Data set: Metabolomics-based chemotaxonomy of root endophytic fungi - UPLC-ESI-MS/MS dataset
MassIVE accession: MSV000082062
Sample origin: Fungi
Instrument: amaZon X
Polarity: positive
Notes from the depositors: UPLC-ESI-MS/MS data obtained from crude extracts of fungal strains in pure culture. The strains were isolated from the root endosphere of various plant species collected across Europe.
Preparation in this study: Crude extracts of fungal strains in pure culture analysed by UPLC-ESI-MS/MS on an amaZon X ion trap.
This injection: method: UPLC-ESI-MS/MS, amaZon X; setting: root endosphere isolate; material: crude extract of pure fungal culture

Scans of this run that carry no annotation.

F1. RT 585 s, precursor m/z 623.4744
# intense, >20%
203.047 / 349.179 / 369.140 / 419.185 / 423.173 / 468.147 / 477.280 / 495.197 / 551.210 / 569.227 / 576.174 / 599.584 / 604.314 / 605.377

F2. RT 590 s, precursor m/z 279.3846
# intense, >20%
149.139 / 163.088 / 173.110 / 177.049 / 208.107 / 209.039
# moderate, 5-20%
131.121 / 138.033 / 145.139 / 159.094 / 167.054 / 169.074 / 181.062 / 191.033

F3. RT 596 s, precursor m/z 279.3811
# intense, >20%
121.153 / 149.153 / 163.159 / 177.084 / 191.073 / 208.082
# moderate, 5-20%
107.081 / 131.032 / 135.101 / 137.041 / 145.082 / 173.148 / 181.056 / 209.088

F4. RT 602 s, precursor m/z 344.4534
# intense, >20%
102.134 / 120.114 / 300.327
# moderate, 5-20%
110.991 / 163.024 / 240.204 / 244.961 / 275.053 / 282.283 / 298.054 / 316.210 / 321.237 / 324.246 / 327.258

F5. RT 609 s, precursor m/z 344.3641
# intense, >20%
120.159 / 186.239 / 202.171
# moderate, 5-20%
102.125 / 184.195 / 240.062 / 240.267 / 241.254 / 298.335 / 300.250 / 322.060 / 324.270 / 325.201 / 326.229

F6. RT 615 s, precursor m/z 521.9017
# intense, >20%
184.057 / 433.304 / 504.319 / 505.318
# moderate, 5-20%
198.086 / 417.337 / 434.312
# faint, <5%
185.046 / 194.958 / 418.328 / 435.250 / 461.303 / 502.269 / 503.248

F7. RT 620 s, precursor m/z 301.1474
# intense, >20%
245.023
# moderate, 5-20%
155.147 / 188.116 / 210.147 / 246.100 / 252.959 / 254.061 / 259.178 / 280.908 / 281.184 / 283.110 / 283.993 / 297.327 / 298.959

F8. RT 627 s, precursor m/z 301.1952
# intense, >20%
175.115 / 177.074 / 203.051 / 217.075 / 245.060 / 255.161 / 257.237 / 280.022 / 281.337 / 282.206 / 283.221 / 290.147 / 298.897
# moderate, 5-20%
190.968

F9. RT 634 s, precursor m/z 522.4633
# intense, >20%
184.054 / 305.130 / 424.077 / 503.210 / 504.300 / 505.285
# moderate, 5-20%
279.205 / 315.138 / 425.016 / 442.143 / 461.261 / 463.216 / 486.202 / 512.817

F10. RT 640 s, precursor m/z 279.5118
# intense, >20%
149.001 / 181.123 / 204.865 / 205.044 / 208.072 / 209.127
# moderate, 5-20%
121.060 / 139.040 / 145.113 / 167.944 / 173.125 / 177.118 / 191.033 / 219.135

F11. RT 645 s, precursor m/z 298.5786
# intense, >20%
279.183
# moderate, 5-20%
190.146 / 243.212 / 253.272 / 261.125 / 279.953
# faint, <5%
137.928 / 163.105 / 209.097 / 220.241 / 244.255 / 251.241 / 262.303 / 283.147

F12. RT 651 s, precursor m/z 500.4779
# intense, >20%
482.410 / 483.359 / 485.227
# moderate, 5-20%
236.211 / 359.123 / 419.219 / 420.230 / 421.207
# faint, <5%
291.245 / 481.379 / 484.440

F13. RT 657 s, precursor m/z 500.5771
# intense, >20%
482.370 / 483.371 / 485.261
# moderate, 5-20%
236.129 / 359.123 / 419.248 / 421.257 / 484.384
# faint, <5%
420.249 / 481.366

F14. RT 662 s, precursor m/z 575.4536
# intense, >20%
455.330 / 456.323 / 495.300
# moderate, 5-20%
457.351
# faint, <5%
239.110 / 265.106 / 411.435 / 471.347 / 496.308

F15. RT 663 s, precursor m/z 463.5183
# intense, >20%
337.133 / 385.295
# moderate, 5-20%
156.042 / 198.973 / 215.061 / 338.113 / 352.168 / 377.184 / 444.292 / 445.239 / 446.229 / 447.258 / 448.073 / 456.096

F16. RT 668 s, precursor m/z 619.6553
# intense, >20%
499.353 / 500.327
# moderate, 5-20%
539.329
# faint, <5%
455.392 / 501.302 / 515.305 / 540.258

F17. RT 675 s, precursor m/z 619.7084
# intense, >20%
499.351 / 500.334 / 561.363
# moderate, 5-20%
462.281 / 539.293 / 540.341 / 562.278
# faint, <5%
283.137 / 455.288 / 501.371 / 601.349 / 602.246 / 603.287

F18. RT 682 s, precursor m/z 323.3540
# intense, >20%
186.179 / 195.139 / 197.951 / 199.085 / 219.092 / 222.115 / 247.105 / 253.209 / 279.147 / 280.334 / 287.022 / 301.209 / 303.298 / 304.337

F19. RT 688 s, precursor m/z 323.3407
# intense, >20%
168.084 / 179.126 / 184.147 / 207.208 / 219.052 / 225.053 / 263.081 / 266.804 / 285.209 / 303.205 / 305.055 / 306.178 / 312.709 / 320.054

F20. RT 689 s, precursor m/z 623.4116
# intense, >20%
323.167 / 460.471 / 461.480 / 587.319 / 604.261 / 605.241 / 606.323 / 621.385
# moderate, 5-20%
324.209 / 349.138 / 500.368 / 551.353 / 604.511 / 607.301

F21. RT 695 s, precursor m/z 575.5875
# intense, >20%
393.190 / 455.322
# moderate, 5-20%
265.078 / 325.219 / 394.160 / 405.199 / 456.096 / 463.416 / 495.351 / 498.868 / 541.212 / 556.302 / 559.220 / 572.545

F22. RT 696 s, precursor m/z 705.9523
# intense, >20%
355.174 / 486.292 / 555.288 / 564.238 / 587.336 / 588.331 / 595.293 / 596.273 / 615.328 / 648.789 / 649.308 / 649.840 / 686.417 / 696.821

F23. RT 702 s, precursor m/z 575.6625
# intense, >20%
412.310 / 455.315 / 556.301 / 557.210 / 559.333
# moderate, 5-20%
265.241 / 325.251 / 383.076 / 393.157 / 431.234 / 463.216 / 495.212 / 504.522 / 533.767

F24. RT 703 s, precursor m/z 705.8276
# intense, >20%
503.243 / 587.390 / 685.408 / 686.407 / 687.406
# moderate, 5-20%
504.304 / 588.402 / 597.352 / 648.815 / 649.296 / 668.260 / 688.384 / 701.355 / 703.453

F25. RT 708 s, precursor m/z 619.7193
# intense, >20%
499.343
# moderate, 5-20%
264.079 / 437.194 / 500.238 / 500.426 / 537.091 / 539.316 / 561.232 / 575.191 / 575.365 / 600.313 / 601.450 / 602.269
# faint, <5%
576.334

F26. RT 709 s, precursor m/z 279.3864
# intense, >20%
123.147 / 133.106 / 149.110 / 161.123 / 173.133 / 177.135 / 179.164 / 187.101 / 195.121 / 205.045 / 209.126 / 223.109 / 243.227 / 261.178

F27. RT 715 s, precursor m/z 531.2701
# intense, >20%
349.202 / 405.102 / 417.313 / 431.144 / 433.142 / 475.373 / 485.559 / 487.327 / 511.371 / 512.246 / 513.316 / 514.295 / 515.195 / 517.955

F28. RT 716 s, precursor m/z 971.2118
# intense, >20%
829.567 / 942.670 / 943.624
# moderate, 5-20%
772.555 / 773.557 / 830.577 / 857.579 / 885.551 / 886.558 / 942.994 / 944.686 / 952.591
# faint, <5%
716.496 / 953.693

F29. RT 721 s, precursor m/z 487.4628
# intense, >20%
375.209 / 377.239 / 407.269 / 467.283 / 468.252 / 469.297 / 470.252
# moderate, 5-20%
305.158 / 361.291 / 427.253 / 441.342 / 442.222 / 472.709 / 481.723

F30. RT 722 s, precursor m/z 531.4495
# intense, >20%
274.105 / 310.164 / 482.219 / 496.310 / 506.242 / 507.198 / 512.274 / 513.417 / 514.214 / 515.315
# moderate, 5-20%
376.184 / 445.245 / 457.485 / 473.248

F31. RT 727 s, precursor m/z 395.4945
# intense, >20%
251.165 / 269.204 / 293.209 / 311.201 / 377.275 / 378.291
# moderate, 5-20%
253.189 / 270.211 / 271.175 / 297.196 / 307.247 / 312.222 / 325.259 / 375.305

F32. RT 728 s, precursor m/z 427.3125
# intense, >20%
339.125 / 381.292 / 391.288 / 407.253 / 409.276
# moderate, 5-20%
283.158 / 285.153 / 297.222 / 301.211 / 309.334 / 315.119 / 382.302 / 408.273 / 410.316

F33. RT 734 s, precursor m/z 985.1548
# intense, >20%
956.708 / 957.634
# moderate, 5-20%
730.489 / 731.503 / 786.530 / 843.625 / 844.611 / 870.655 / 871.523 / 899.615 / 958.630 / 966.651
# faint, <5%
673.506 / 940.711

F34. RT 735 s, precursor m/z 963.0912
# intense, >20%
623.376 / 849.591 / 850.541
# moderate, 5-20%
340.231 / 453.323 / 510.345 / 566.345 / 624.350 / 736.452 / 737.503 / 792.476 / 934.656 / 935.640
# faint, <5%
708.541

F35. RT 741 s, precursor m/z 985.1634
# intense, >20%
956.703 / 957.688
# moderate, 5-20%
843.590 / 844.596 / 871.665 / 899.615 / 958.661 / 966.645
# faint, <5%
731.533 / 786.601 / 787.513 / 853.579 / 900.680 / 967.637

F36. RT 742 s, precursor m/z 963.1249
# intense, >20%
340.246 / 623.398 / 637.359 / 849.547 / 850.559 / 863.601 / 934.643
# moderate, 5-20%
510.308 / 566.333 / 624.404 / 736.431 / 750.518 / 864.595 / 935.669

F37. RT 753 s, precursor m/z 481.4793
# intense, >20%
355.219 / 356.157 / 357.194 / 435.304
# moderate, 5-20%
283.185 / 285.232 / 321.283 / 436.301 / 463.339 / 465.343
# faint, <5%
371.229 / 439.136 / 462.264 / 464.285

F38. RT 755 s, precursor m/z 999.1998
# intense, >20%
970.695 / 971.687
# moderate, 5-20%
744.510 / 800.514 / 857.638 / 858.673 / 884.675 / 885.608 / 886.616 / 913.611 / 972.696 / 980.716
# faint, <5%
745.522 / 801.566

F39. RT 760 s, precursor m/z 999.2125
# intense, >20%
970.720 / 971.663
# moderate, 5-20%
744.496 / 800.604 / 857.619 / 858.602 / 867.547 / 884.641 / 885.579 / 913.644 / 972.665
# faint, <5%
745.575 / 954.709 / 980.692

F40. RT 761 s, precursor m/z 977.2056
# intense, >20%
637.414 / 863.579 / 864.535 / 948.648
# moderate, 5-20%
354.279 / 467.356 / 524.341 / 580.400 / 623.385 / 638.421 / 750.453 / 751.455 / 806.560 / 949.660

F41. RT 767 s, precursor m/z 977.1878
# intense, >20%
637.406 / 750.476 / 863.585 / 864.562
# moderate, 5-20%
354.253 / 510.341 / 580.396 / 623.396 / 638.407 / 751.469 / 948.700 / 949.658
# faint, <5%
467.273 / 722.500

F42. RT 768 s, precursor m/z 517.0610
# intense, >20%
361.207 / 362.666 / 417.699 / 447.791 / 479.298 / 497.260 / 499.306 / 501.267 / 501.724 / 503.212 / 506.735 / 507.751 / 508.249 / 515.379

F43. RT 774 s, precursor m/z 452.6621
# intense, >20%
312.381 / 313.388
# moderate, 5-20%
172.162 / 310.365
# faint, <5%
184.169

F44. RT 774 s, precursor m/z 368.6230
# intense, >20%
145.059 / 213.104 / 239.102 / 241.180 / 271.336 / 324.306 / 326.327 / 336.271 / 345.243 / 347.080 / 349.132 / 350.330 / 358.187
# moderate, 5-20%
325.323

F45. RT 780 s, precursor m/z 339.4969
# intense, >20%
303.295 / 321.297 / 322.313
# moderate, 5-20%
149.145 / 185.189 / 213.181 / 227.198 / 241.155 / 255.229 / 269.209 / 304.360
# faint, <5%
163.140 / 199.111 / 237.193

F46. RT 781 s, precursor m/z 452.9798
# intense, >20%
295.086 / 309.147 / 312.389 / 325.144 / 410.272 / 411.192 / 413.216 / 432.230 / 433.097
# moderate, 5-20%
311.061 / 433.829 / 434.419 / 434.797 / 450.026

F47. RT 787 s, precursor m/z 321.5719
# intense, >20%
303.281
# moderate, 5-20%
109.129 / 121.128 / 135.061 / 163.012 / 194.061 / 304.306
# faint, <5%
149.126 / 211.240 / 243.108 / 251.288 / 265.129 / 271.054 / 275.309

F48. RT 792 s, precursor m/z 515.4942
# intense, >20%
395.291 / 435.321
# moderate, 5-20%
256.303 / 284.271 / 375.053 / 390.116 / 396.307 / 436.259 / 451.083 / 452.216 / 455.307 / 481.069 / 497.252 / 505.270

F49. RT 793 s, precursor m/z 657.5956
# intense, >20%
375.159
# moderate, 5-20%
287.109 / 349.133 / 376.196 / 447.182 / 598.401 / 613.300 / 638.485
# faint, <5%
331.049 / 430.241 / 460.268 / 543.272 / 547.085 / 547.340

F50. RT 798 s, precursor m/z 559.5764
# intense, >20%
439.344 / 440.307 / 479.296
# moderate, 5-20%
471.251
# faint, <5%
239.024 / 441.345 / 455.245 / 480.284

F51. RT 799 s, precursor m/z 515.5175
# intense, >20%
395.264 / 435.312 / 436.352
# moderate, 5-20%
210.116 / 254.025 / 451.180 / 468.220 / 472.217 / 479.344 / 496.266 / 497.260 / 507.257
# faint, <5%
396.261 / 429.345

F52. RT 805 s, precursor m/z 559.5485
# intense, >20%
439.354 / 440.386 / 479.347
# moderate, 5-20%
378.281 / 378.908 / 405.063 / 480.336 / 498.252 / 517.153 / 523.392 / 527.482 / 539.342 / 541.310 / 543.196

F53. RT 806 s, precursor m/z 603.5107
# intense, >20%
483.368 / 484.370 / 523.326
# moderate, 5-20%
524.350
# faint, <5%
485.350 / 499.339

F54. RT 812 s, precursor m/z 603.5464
# intense, >20%
483.380 / 484.359 / 523.330
# moderate, 5-20%
524.364
# faint, <5%
485.354 / 489.411 / 499.317 / 500.377 / 561.144

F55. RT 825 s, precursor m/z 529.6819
# intense, >20%
184.959 / 305.021 / 370.241 / 376.303 / 379.209 / 429.327 / 449.116 / 455.091 / 458.053 / 485.391 / 511.102 / 511.391 / 512.428 / 513.544

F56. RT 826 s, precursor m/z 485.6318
# intense, >20%
197.048 / 255.070 / 371.211 / 384.338 / 439.329 / 441.406 / 465.413 / 466.370 / 467.375 / 476.147 / 481.290 / 483.319
# moderate, 5-20%
360.178 / 427.241

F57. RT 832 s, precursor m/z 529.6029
# intense, >20%
305.105 / 349.115 / 383.299 / 429.264 / 467.333 / 469.268 / 483.235 / 485.196 / 493.376 / 506.511 / 510.472 / 511.092 / 511.459 / 512.241

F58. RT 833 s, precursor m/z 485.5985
# intense, >20%
214.142 / 255.201 / 257.147 / 277.064 / 304.180 / 305.138 / 338.170 / 361.095 / 367.299 / 439.449 / 441.251 / 466.277 / 467.369 / 468.362

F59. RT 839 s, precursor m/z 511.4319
# intense, >20%
213.095 / 255.106 / 256.121 / 283.164 / 327.198 / 461.194 / 463.184 / 464.253 / 469.215 / 491.410 / 492.372 / 493.327 / 495.491 / 507.395

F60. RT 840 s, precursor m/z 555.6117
# intense, >20%
270.299 / 283.304 / 298.257 / 311.156 / 311.384 / 371.239 / 429.318 / 509.298 / 520.626 / 536.435 / 537.301 / 538.191 / 538.434 / 539.295
